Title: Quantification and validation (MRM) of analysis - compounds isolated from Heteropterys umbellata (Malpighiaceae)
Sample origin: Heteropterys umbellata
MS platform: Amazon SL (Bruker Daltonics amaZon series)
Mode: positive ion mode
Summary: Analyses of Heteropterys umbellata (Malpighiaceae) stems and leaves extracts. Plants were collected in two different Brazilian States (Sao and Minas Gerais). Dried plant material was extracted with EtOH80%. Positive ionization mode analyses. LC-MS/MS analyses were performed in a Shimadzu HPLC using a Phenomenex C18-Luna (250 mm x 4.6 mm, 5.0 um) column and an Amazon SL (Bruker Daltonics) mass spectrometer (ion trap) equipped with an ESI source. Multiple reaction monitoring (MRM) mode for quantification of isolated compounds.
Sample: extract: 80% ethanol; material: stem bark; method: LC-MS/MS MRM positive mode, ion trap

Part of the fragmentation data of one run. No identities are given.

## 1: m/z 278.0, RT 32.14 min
S (above 33% of base peak)	278.1; 276.2

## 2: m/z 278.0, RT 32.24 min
S (above 33% of base peak)	276.2; 278.1

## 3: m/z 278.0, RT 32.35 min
S (above 33% of base peak)	276.2; 278.1

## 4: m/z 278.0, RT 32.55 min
M (8-33%)	276.1
S (above 33% of base peak)	278.0

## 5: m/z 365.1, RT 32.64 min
M (8-33%)	363.1
S (above 33% of base peak)	365.2

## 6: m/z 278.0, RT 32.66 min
M (8-33%)	276.1
S (above 33% of base peak)	278.1

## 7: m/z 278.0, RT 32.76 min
M (8-33%)	276.1; 276.5
S (above 33% of base peak)	278.1

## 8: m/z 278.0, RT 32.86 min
M (8-33%)	276.2; 276.5
S (above 33% of base peak)	278.1

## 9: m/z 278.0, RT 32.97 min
M (8-33%)	276.2
S (above 33% of base peak)	278.2; 277.9

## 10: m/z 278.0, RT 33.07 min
M (8-33%)	276.1; 276.2
S (above 33% of base peak)	278.1

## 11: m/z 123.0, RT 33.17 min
W (below 8%)	81.9
S (above 33% of base peak)	123.3

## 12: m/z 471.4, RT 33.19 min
M (8-33%)	368.3; 225.0
S (above 33% of base peak)	452.3; 341.1; 453.3; 209.0; 323.1; 265.0; 327.0; 237.1; 397.1; 251.1; 435.3; 284.2

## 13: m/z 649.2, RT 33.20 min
S (above 33% of base peak)	237.1; 461.3; 403.1; 254.0; 501.2; 630.2; 575.2; 297.0; 314.9; 427.2; 255.1; 387.2; 279.4; 505.2

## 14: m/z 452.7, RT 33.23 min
W (below 8%)	435.6; 196.5
M (8-33%)	337.2; 399.3; 247.6; 173.4; 434.5
S (above 33% of base peak)	434.1; 435.2; 196.1; 212.8; 170.2

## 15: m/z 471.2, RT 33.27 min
M (8-33%)	182.9; 171.1; 283.1
S (above 33% of base peak)	453.2; 209.0; 452.2; 311.1; 406.6; 323.1; 297.0; 341.2; 397.1; 339.2; 267.1

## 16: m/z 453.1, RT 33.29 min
M (8-33%)	402.2; 214.9; 201.1; 195.1; 434.1
S (above 33% of base peak)	399.2; 394.2; 125.3; 221.2; 337.2; 435.3; 237.1; 319.3; 379.1

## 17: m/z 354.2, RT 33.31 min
W (below 8%)	293.1; 295.4; 299.1; 289.1
M (8-33%)	313.2; 354.3; 335.1; 331.7; 265.1; 295.1
S (above 33% of base peak)	331.3

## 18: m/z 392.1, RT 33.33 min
S (above 33% of base peak)	374.1; 260.1; 376.1; 355.2; 139.2; 271.0; 375.1; 305.3; 373.1; 356.0; 392.0; 229.9; 349.2; 333.3

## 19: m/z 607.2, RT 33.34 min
S (above 33% of base peak)	361.2; 301.1; 475.1; 533.3; 329.3; 519.3; 211.1; 237.1; 447.1; 341.8; 227.1; 358.1; 300.0; 359.1

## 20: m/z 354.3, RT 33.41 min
W (below 8%)	209.0; 307.2; 336.2; 354.6; 317.2; 171.1; 293.1
M (8-33%)	354.3; 331.7; 313.3; 295.2; 335.2
S (above 33% of base peak)	331.3

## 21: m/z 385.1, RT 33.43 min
S (above 33% of base peak)	376.3; 367.2; 385.3; 362.3; 225.0; 255.1; 211.1; 169.1; 311.3; 237.1; 149.2; 338.1; 181.1; 290.6

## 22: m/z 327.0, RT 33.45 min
M (8-33%)	263.1; 221.2; 123.3; 311.0; 179.0; 291.0; 176.9; 308.1; 253.0; 197.0; 298.8; 198.9
S (above 33% of base peak)	327.2; 309.2

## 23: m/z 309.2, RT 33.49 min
W (below 8%)	145.5; 291.0
M (8-33%)	251.9; 191.1
S (above 33% of base peak)	145.1; 188.2; 193.2

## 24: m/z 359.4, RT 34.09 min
W (below 8%)	331.4; 341.4; 329.3; 155.1; 307.3; 113.5; 209.0; 340.0; 311.2; 255.2; 331.7; 251.1
M (8-33%)	359.7
S (above 33% of base peak)	359.3

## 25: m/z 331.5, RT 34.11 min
W (below 8%)	313.1; 312.3
M (8-33%)	331.7
S (above 33% of base peak)	331.3
